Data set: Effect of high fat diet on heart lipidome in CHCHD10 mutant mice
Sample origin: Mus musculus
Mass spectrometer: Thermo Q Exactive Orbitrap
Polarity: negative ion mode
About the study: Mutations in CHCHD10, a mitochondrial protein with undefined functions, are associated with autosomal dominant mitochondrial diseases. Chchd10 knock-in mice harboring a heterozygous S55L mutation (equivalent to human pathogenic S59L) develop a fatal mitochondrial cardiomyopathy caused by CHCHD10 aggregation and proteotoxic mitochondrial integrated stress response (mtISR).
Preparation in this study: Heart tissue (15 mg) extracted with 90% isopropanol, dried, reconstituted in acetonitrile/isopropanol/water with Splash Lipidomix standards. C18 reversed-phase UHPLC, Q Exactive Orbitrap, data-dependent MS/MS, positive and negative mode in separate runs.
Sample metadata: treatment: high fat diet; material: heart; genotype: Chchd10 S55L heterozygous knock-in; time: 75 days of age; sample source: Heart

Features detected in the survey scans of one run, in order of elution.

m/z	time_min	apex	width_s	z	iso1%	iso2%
1467.972	22.84	4.9e4	9	-	-	-
766.693	22.84	4.9e4	6	-	-	-
221.155	22.86	1.0e5	143	-	-	-
293.176	22.88	4.7e5	214	1	21	-
737.494	22.88	2.5e5	8	2	77	-
833.473	22.88	1.8e5	19	-	-	-
1549.900	22.88	7.2e4	19	-	-	-
369.001	22.88	6.8e4	11	-	-	-
1450.275	22.88	6.8e4	6	-	-	-
917.891	22.88	6.4e4	9	1	59	-
1476.244	22.88	6.4e4	9	-	-	-
691.002	22.90	5.9e5	317	-	-	-
801.807	22.90	1.9e5	11	1	61	-
1266.987	22.90	1.2e5	157	-	-	-
740.677	22.90	9.1e4	9	1	59	-
1451.454	22.90	6.8e4	9	1	71	-
1478.155	22.90	5.6e4	5	-	-	-
859.489	22.90	5.0e4	19	-	-	-
367.264	22.90	4.9e4	16	-	-	-
473.282	22.92	1.8e5	32	-	-	-
309.171	22.92	6.4e4	189	-	-	-
1527.012	22.94	5.5e5	18	1	67	37
708.651	22.94	5.3e5	8	1	52	16
1437.979	22.94	3.1e5	11	1	74	-
713.641	22.94	2.5e5	8	1	52	12
1412.965	22.94	8.2e4	8	-	-	-
1534.951	22.94	7.8e4	14	1	128	-
1448.153	22.94	6.2e4	15	-	-	-
582.530	22.94	5.6e4	29	-	-	-
666.640	22.94	5.1e4	6	-	-	-
1466.991	22.96	1.7e5	6	-	-	-
1431.974	22.96	1.3e5	8	1	95	-
236.106	22.96	1.2e5	162	1	17	-
725.642	22.96	9.9e4	9	1	52	-
380.272	22.96	8.6e4	87	-	-	-
792.554	22.96	6.8e4	12	-	-	-
377.273	22.96	6.7e4	186	-	-	-
831.660	22.96	5.4e4	4	-	-	-
1166.992	22.96	5.1e4	48	-	-	-
694.995	22.98	4.6e5	353	-	-	-
632.938	22.98	5.7e4	46	1	42	-
1490.020	22.98	5.6e4	12	1	83	-
1407.972	23.00	2.8e5	11	1	93	-
1433.986	23.00	1.9e5	16	1	85	-
1373.949	23.00	1.0e5	8	1	69	-
726.499	23.00	6.8e4	11	-	-	-
1457.985	23.02	2.4e5	18	1	86	-
1198.878	23.02	1.4e5	8	1	80	36
363.002	23.02	7.7e4	13	2	29	-
873.865	23.02	5.6e4	11	1	73	-
1452.233	23.04	7.9e4	22	1	75	-
1454.195	23.04	7.9e4	18	-	-	-
1224.893	23.04	7.7e4	11	1	78	-
363.253	23.04	7.1e4	11	-	-	-
1452.140	23.05	1.5e5	23	1	96	-
725.996	23.05	1.3e5	11	1	19	-
738.502	23.05	1.0e5	11	2	65	-
1478.818	23.05	7.5e4	12	-	-	-
834.478	23.07	8.2e4	20	1	40	-
1551.912	23.07	4.9e4	13	-	-	-
794.622	23.09	3.5e5	14	1	60	18
1483.999	23.09	3.4e5	11	1	97	-
710.667	23.09	7.3e4	11	1	72	-
1536.965	23.09	6.9e4	15	1	85	-
1042.817	23.09	5.0e4	13	1	56	-
299.259	23.09	4.9e4	114	-	-	-
722.667	23.11	2.6e5	8	1	57	-
1439.999	23.11	2.5e5	11	1	73	-
1530.037	23.11	1.4e5	12	1	47	-
680.656	23.11	1.1e5	8	1	41	-
1242.907	23.11	5.9e4	8	1	108	-
1460.000	23.13	2.6e5	15	1	86	-
1492.032	23.13	1.0e5	9	1	108	51
1413.984	23.13	7.6e4	12	1	93	-
297.244	23.13	5.2e4	139	-	-	-
1409.984	23.15	1.8e5	20	1	82	46
847.662	23.15	5.4e4	8	-	-	-
843.854	23.17	1.2e5	12	1	77	27
1375.962	23.19	1.0e5	11	1	79	-
1100.827	23.19	7.0e4	12	1	90	-
1167.951	23.19	5.1e4	11	1	73	-
1436.003	23.21	3.4e5	13	1	87	-
1454.157	23.21	5.1e4	13	-	-	-
1486.012	23.23	2.3e5	20	1	89	-
711.626	23.23	5.9e4	19	1	50	-
915.913	23.23	5.0e4	11	1	82	-
1076.827	23.25	8.9e4	12	1	72	35
1507.045	23.27	4.2e5	14	1	47	-
1226.911	23.27	1.5e5	10	1	88	39
768.709	23.27	9.7e4	10	1	51	15
724.683	23.27	8.3e4	10	1	65	-
1512.033	23.27	4.9e4	10	1	86	-
1442.014	23.29	1.7e5	11	1	81	35
1462.014	23.29	1.5e5	21	1	77	-
1538.987	23.29	5.0e4	32	1	78	-
1415.998	23.31	7.0e4	11	1	96	-
1469.032	23.33	1.4e5	11	1	38	-
881.478	23.33	1.1e5	7	1	30	-
742.541	23.33	1.0e5	88	-	-	-
633.886	23.33	9.1e4	48	-	-	-
1052.828	23.35	1.2e5	11	1	72	-
854.593	23.35	7.7e4	62	1	54	-
846.757	23.35	4.9e4	11	1	51	-
1438.015	23.37	2.3e5	18	1	77	-
634.882	23.37	2.0e5	44	1	40	29
265.148	23.37	1.4e5	77	1	14	-
602.892	23.37	1.0e5	46	1	48	36
632.887	23.37	8.8e4	47	-	-	-
1169.970	23.37	8.4e4	12	1	89	-
1483.042	23.41	4.2e5	26	-	-	-
885.902	23.41	9.6e4	11	1	63	26
1509.060	23.43	8.4e4	29	-	-	-
1418.014	23.49	7.3e4	12	1	79	41
1171.984	23.51	5.6e4	18	1	78	-
1054.843	23.53	5.0e4	14	1	66	-
862.686	23.55	1.7e5	12	1	59	22
790.541	23.55	1.2e5	85	1	48	-
796.742	23.55	6.7e4	11	1	51	-
752.715	23.57	5.7e4	10	1	49	-
1433.032	23.59	2.6e5	12	1	37	11
497.168	23.59	5.0e4	74	1	29	-
1459.048	23.63	4.5e5	11	1	46	-
297.153	23.63	2.9e5	109	1	19	-
1484.057	23.63	2.0e5	23	1	71	-
874.789	23.63	9.1e4	8	1	58	-
848.773	23.63	8.2e4	13	1	58	-
927.950	23.63	7.1e4	11	1	65	30
909.510	23.63	5.6e4	7	1	43	-
424.178	23.79	5.9e4	23	-	-	-
1461.065	23.81	1.1e5	12	1	44	-
410.162	23.83	9.3e4	23	1	22	-
396.147	23.83	8.2e4	24	1	21	-
969.997	23.85	5.5e4	10	1	59	24
743.544	23.85	5.1e4	61	-	-	-
774.545	23.85	4.8e4	85	-	-	-
876.805	23.89	8.9e4	11	1	57	25
902.821	23.89	6.7e4	11	1	73	-
723.480	23.97	5.0e4	10	2	81	-
492.110	24.09	7.2e4	29	1	28	102
424.178	24.09	5.5e4	10	1	25	-
1486.166	24.15	7.8e4	13	1	111	59
930.852	24.15	7.6e4	10	1	61	-
904.836	24.15	6.9e4	11	1	59	23
451.293	24.19	5.2e4	63	-	-	-
271.055	24.21	2.2e5	11	1	8	-
254.065	24.21	1.1e5	214	1	10	-
736.046	24.21	7.8e4	103	1	72	27
723.480	24.23	7.2e4	10	2	102	-
734.049	24.23	7.1e4	88	-	-	-
733.050	24.25	5.8e4	95	-	-	-
766.541	24.27	1.8e5	90	1	46	-
792.556	24.27	7.4e4	76	1	46	-
859.692	24.27	6.6e4	8	1	36	-
778.579	24.27	5.8e4	5	1	42	-
831.661	24.27	5.5e4	8	1	41	-
744.556	24.27	4.9e4	13	1	55	-
735.045	24.31	1.3e5	117	-	-	-
396.147	24.39	6.8e4	11	1	16	-
410.162	24.39	6.1e4	8	1	25	-
424.178	24.39	4.8e4	8	-	-	-
494.106	24.41	1.0e5	11	-	-	-
492.110	24.41	7.7e4	12	1	30	-
496.103	24.41	5.0e4	10	-	-	-
932.867	24.45	5.5e4	11	1	78	-
378.154	24.53	6.8e4	18	-	-	-
361.164	24.53	5.7e4	196	1	18	-
1466.974	24.57	1.1e5	265	-	-	-
219.846	24.65	5.6e4	112	-	-	-
257.820	24.79	8.0e4	118	-	-	-
297.870	24.79	5.6e4	144	-	-	-
255.823	24.81	8.4e4	106	-	-	-
885.552	24.83	1.9e5	5	1	53	21
802.562	24.83	6.6e4	5	-	-	-
826.562	24.83	6.1e4	5	-	-	-
750.546	24.83	5.8e4	5	-	-	-
744.556	24.83	4.9e4	5	-	-	-
762.509	24.83	4.8e4	5	-	-	-
1465.971	24.85	3.1e5	279	-	-	-
494.107	25.34	2.3e5	141	-	-	-
410.163	25.36	1.4e5	139	-	-	-
424.179	25.36	9.9e4	142	1	26	-
396.147	25.38	1.5e5	141	1	18	-
299.867	25.40	5.3e4	157	-	-	-
382.131	25.50	5.2e4	141	-	-	-
1190.065	25.54	5.0e4	10	1	116	60
493.113	25.60	5.8e4	98	-	-	-
492.110	25.70	2.1e5	123	-	-	-
496.103	25.72	1.1e5	141	-	-	-
495.110	25.76	6.7e4	119	-	-	-
1258.128	25.88	1.7e5	10	1	95	48
1326.191	26.25	6.8e4	9	1	115	57
393.173	26.40	8.8e4	144	-	-	-
379.157	26.50	8.5e4	147	-	-	-
634.883	26.69	1.2e5	147	-	-	-
632.888	26.88	5.5e4	143	-	-	-
635.884	26.90	6.2e4	148	-	-	-
407.188	26.98	6.4e4	144	-	-	-
633.887	27.17	7.0e4	147	-	-	-
231.932	27.32	1.8e5	14	-	-	-
299.920	27.34	5.1e4	19	-	-	-
